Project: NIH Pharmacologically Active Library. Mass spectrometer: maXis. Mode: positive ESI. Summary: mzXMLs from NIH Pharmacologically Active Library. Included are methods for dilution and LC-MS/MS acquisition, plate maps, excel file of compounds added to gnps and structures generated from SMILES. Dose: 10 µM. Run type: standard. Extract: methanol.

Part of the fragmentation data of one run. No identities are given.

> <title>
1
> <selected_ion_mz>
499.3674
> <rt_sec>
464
m/z (Th) | RA
91.053 | 47
113.884 | 62
137.054 | 42
158.964 | 58
165.085 | 50
185.138 | 73
224.279 | 40
235.055 | 41
240.117 | 38
245.183 | 68
252.879 | 47
256.840 | 44
276.080 | 41
281.079 | 46
292.219 | 41
296.738 | 62
312.198 | 50
320.848 | 59
328.303 | 47
345.197 | 64
355.073 | 65
357.147 | 50
391.218 | 45
400.982 | 40
440.518 | 55
441.216 | 74
459.325 | 100
484.280 | 40
484.333 | 38
484.473 | 62
494.105 | 51
496.457 | 45
497.274 | 44
497.369 | 99
497.416 | 41
497.494 | 40

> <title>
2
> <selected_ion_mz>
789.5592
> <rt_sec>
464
m/z (Th) | RA
122.094 | 66
124.084 | 60
133.101 | 45
153.060 | 55
197.108 | 42
205.086 | 100
206.137 | 49
227.135 | 45
255.171 | 45
260.936 | 40
279.086 | 41
305.186 | 66
348.184 | 38
383.146 | 39
393.153 | 76
403.269 | 43
449.214 | 43
496.262 | 51
505.247 | 39
505.281 | 46
506.293 | 65
548.319 | 42
551.329 | 73
557.777 | 39
566.292 | 39
607.371 | 55
608.393 | 42
609.403 | 87
612.419 | 39
677.426 | 93
678.421 | 78
679.437 | 42
730.524 | 49
734.540 | 39
787.410 | 44
787.535 | 44

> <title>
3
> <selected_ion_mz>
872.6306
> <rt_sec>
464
m/z (Th) | RA
171.185 | 21
176.097 | 24
177.092 | 23
180.103 | 24
193.052 | 22
215.109 | 30
226.960 | 21
231.096 | 28
241.088 | 20
243.106 | 27
259.094 | 38
260.091 | 29
277.106 | 59
278.112 | 29
287.092 | 70
300.171 | 22
305.100 | 52
316.156 | 35
323.111 | 79
324.108 | 24
419.166 | 23
531.293 | 33
643.408 | 21
644.430 | 22
698.446 | 23
700.469 | 35
701.470 | 23
703.435 | 24
763.456 | 27
788.259 | 21
812.569 | 36
812.609 | 45
815.564 | 100
816.567 | 21
870.602 | 51
872.621 | 93

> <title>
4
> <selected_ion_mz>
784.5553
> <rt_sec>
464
m/z (Th) | RA
102.091 | 21
122.096 | 100
123.099 | 38
124.086 | 23
158.962 | 18
184.889 | 17
202.770 | 23
205.078 | 17
207.104 | 18
225.165 | 17
235.097 | 36
244.128 | 19
265.953 | 21
279.074 | 24
331.219 | 16
334.768 | 21
347.226 | 18
361.232 | 18
383.130 | 23
391.285 | 16
439.196 | 26
520.798 | 21
544.350 | 16
551.326 | 21
554.356 | 19
561.335 | 28
565.300 | 30
608.393 | 17
647.549 | 16
652.267 | 17
674.450 | 24
685.430 | 23
707.266 | 18
742.497 | 16
781.523 | 20
783.015 | 23

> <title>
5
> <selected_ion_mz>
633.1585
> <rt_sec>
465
m/z (Th) | RA
117.090 | 65
129.987 | 58
156.044 | 66
162.941 | 61
184.897 | 62
199.153 | 59
226.041 | 55
226.062 | 58
230.108 | 65
246.124 | 55
249.123 | 59
249.918 | 55
265.084 | 69
267.148 | 55
268.113 | 55
280.153 | 69
293.173 | 86
294.172 | 56
300.052 | 54
333.302 | 63
356.083 | 68
362.167 | 79
399.207 | 63
400.763 | 56
417.306 | 76
420.202 | 62
455.278 | 82
600.358 | 68
612.153 | 56
630.654 | 61
631.309 | 59
631.353 | 62
631.374 | 55
631.408 | 90
631.442 | 100
631.517 | 99

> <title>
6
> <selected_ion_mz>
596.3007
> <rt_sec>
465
m/z (Th) | RA
124.085 | 7
127.036 | 5
128.954 | 6
132.099 | 7
177.092 | 6
184.894 | 5
187.066 | 5
189.080 | 8
201.944 | 4
210.079 | 4
212.167 | 6
223.136 | 6
228.147 | 5
235.049 | 5
238.108 | 6
247.934 | 4
285.256 | 5
312.173 | 6
312.328 | 7
313.194 | 5
340.359 | 5
342.326 | 5
382.216 | 5
388.146 | 5
418.010 | 7
440.941 | 7
441.218 | 5
442.242 | 5
497.285 | 8
498.256 | 5
498.288 | 7
550.646 | 5
561.299 | 7
563.390 | 5
594.593 | 6
596.292 | 100

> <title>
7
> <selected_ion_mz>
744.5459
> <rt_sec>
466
m/z (Th) | RA
117.071 | 19
130.001 | 20
131.085 | 27
159.074 | 29
161.103 | 19
179.110 | 17
189.092 | 36
205.087 | 70
223.050 | 19
226.113 | 19
233.081 | 71
234.087 | 19
251.094 | 87
252.097 | 22
263.056 | 18
269.104 | 100
270.104 | 18
305.174 | 37
345.190 | 18
348.162 | 18
379.207 | 18
403.198 | 29
463.238 | 23
500.275 | 18
505.362 | 19
515.340 | 38
572.405 | 34
575.345 | 38
685.526 | 25
686.449 | 20
687.484 | 27
688.489 | 31
741.408 | 18
741.538 | 22
742.505 | 38
744.539 | 60

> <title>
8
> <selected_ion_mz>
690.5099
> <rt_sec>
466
m/z (Th) | RA
101.062 | 15
124.965 | 16
131.006 | 18
135.081 | 13
158.097 | 15
159.962 | 13
166.089 | 17
169.052 | 13
189.112 | 14
226.949 | 13
234.156 | 14
253.068 | 14
259.216 | 13
311.179 | 19
329.241 | 14
335.107 | 13
358.329 | 19
406.754 | 13
440.314 | 12
447.224 | 19
465.238 | 21
481.324 | 14
577.373 | 30
578.375 | 18
579.368 | 22
587.529 | 14
633.406 | 14
661.542 | 15
666.820 | 13
670.618 | 15
686.442 | 36
686.806 | 14
687.447 | 100
688.448 | 38
688.526 | 18
690.501 | 65

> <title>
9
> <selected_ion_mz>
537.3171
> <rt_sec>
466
m/z (Th) | RA
95.081 | 4
133.085 | 5
148.117 | 4
149.134 | 4
151.075 | 5
173.011 | 4
184.816 | 4
190.877 | 4
217.095 | 4
227.156 | 5
251.149 | 6
256.729 | 4
257.067 | 5
258.845 | 5
262.827 | 4
282.306 | 4
291.730 | 4
293.088 | 4
297.233 | 4
301.278 | 4
313.293 | 5
329.094 | 7
330.174 | 4
331.695 | 4
334.761 | 6
336.798 | 5
363.806 | 4
402.671 | 4
460.248 | 4
476.921 | 4
495.368 | 7
515.372 | 4
533.866 | 4
534.224 | 4
535.287 | 4
537.309 | 100

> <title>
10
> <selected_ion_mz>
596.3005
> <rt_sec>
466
m/z (Th) | RA
60.918 | 6
117.997 | 4
163.985 | 6
181.887 | 6
184.889 | 5
213.119 | 6
218.149 | 5
225.109 | 5
253.192 | 5
254.200 | 5
262.866 | 5
275.109 | 4
279.890 | 6
312.339 | 4
313.135 | 7
318.184 | 5
329.227 | 4
330.098 | 10
340.378 | 7
344.969 | 6
348.189 | 6
353.314 | 6
359.287 | 5
422.257 | 5
441.209 | 5
497.278 | 10
498.274 | 7
501.313 | 5
514.288 | 6
553.444 | 7
583.619 | 5
593.391 | 5
594.411 | 9
594.504 | 4
594.725 | 6
596.295 | 100

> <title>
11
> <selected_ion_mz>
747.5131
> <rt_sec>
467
m/z (Th) | RA
131.079 | 5
160.885 | 5
187.074 | 7
189.092 | 4
205.085 | 17
215.072 | 8
217.145 | 5
233.082 | 11
251.092 | 22
252.094 | 6
261.136 | 5
269.103 | 26
270.107 | 9
271.104 | 6
309.147 | 5
387.215 | 6
403.209 | 5
463.224 | 4
515.333 | 7
575.352 | 7
576.364 | 5
629.476 | 5
631.428 | 4
637.277 | 4
653.321 | 6
654.331 | 9
684.527 | 5
687.475 | 8
688.487 | 7
693.339 | 26
694.347 | 7
695.353 | 6
709.380 | 100
710.385 | 34
711.388 | 19
745.533 | 7

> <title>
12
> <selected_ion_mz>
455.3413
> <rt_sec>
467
m/z (Th) | RA
151.984 | 65
167.969 | 75
173.000 | 67
189.023 | 60
192.017 | 68
194.005 | 61
197.014 | 51
202.998 | 68
203.145 | 68
207.116 | 84
208.028 | 51
210.019 | 82
217.098 | 63
224.073 | 100
266.743 | 70
302.042 | 63
332.137 | 58
340.826 | 81
340.999 | 53
346.034 | 67
347.962 | 58
348.033 | 53
359.027 | 61
360.016 | 88
360.745 | 68
361.021 | 86
373.028 | 51
375.033 | 58
383.806 | 46
404.034 | 56
409.904 | 65
413.291 | 44
426.090 | 65
436.219 | 49
452.345 | 53
452.442 | 63
